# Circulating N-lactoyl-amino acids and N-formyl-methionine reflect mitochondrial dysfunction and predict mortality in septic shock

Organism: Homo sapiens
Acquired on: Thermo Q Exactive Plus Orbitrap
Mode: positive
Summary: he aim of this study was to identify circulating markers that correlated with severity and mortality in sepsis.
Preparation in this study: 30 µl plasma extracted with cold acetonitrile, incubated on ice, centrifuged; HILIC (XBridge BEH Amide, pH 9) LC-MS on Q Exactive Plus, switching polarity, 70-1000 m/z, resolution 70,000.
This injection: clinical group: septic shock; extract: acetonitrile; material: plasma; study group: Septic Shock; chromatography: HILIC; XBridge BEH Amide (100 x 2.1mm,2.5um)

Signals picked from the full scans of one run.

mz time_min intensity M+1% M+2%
317.056 5.19 7.9e5 11 -
436.035 5.19 6.7e5 12 -
132.065 5.19 6.3e5 - -
174.113 5.19 5.7e5 - -
168.096 5.19 5.3e5 - -
365.105 5.19 4.9e5 - -
371.125 5.19 3.3e5 - -
133.059 5.19 2.8e5 - -
360.150 5.19 2.5e5 - -
386.146 5.19 2.2e5 - -
339.038 5.19 2.1e5 - -
99.044 5.19 2.0e5 - -
203.069 5.19 1.7e5 - -
115.049 5.19 1.4e5 - -
209.060 5.19 1.4e5 - -
242.067 5.19 1.2e5 - -
202.954 5.19 1.2e5 - -
269.074 5.19 1.1e5 - -
194.102 5.19 1.0e5 - -
293.098 5.19 8.7e4 - -
96.044 5.19 8.7e4 - -
86.050 5.19 8.6e4 - -
291.119 5.19 8.5e4 - -
325.112 5.19 8.3e4 - -
398.125 5.19 7.5e4 - -
404.157 5.19 7.5e4 - -
160.025 5.19 7.3e4 - -
115.039 5.19 6.4e4 - -
76.039 5.19 5.8e4 - -
242.104 5.19 5.7e4 - -
346.009 5.19 5.6e4 - -
349.018 5.19 5.6e4 - -
167.093 5.19 5.0e4 - -
115.087 5.19 4.9e4 - -
128.082 5.19 4.2e4 - -
314.147 5.19 4.1e4 - -
148.097 5.21 5.5e5 - -
281.164 5.21 2.5e5 - -
120.081 5.21 2.1e5 - -
105.068 5.21 2.0e5 - -
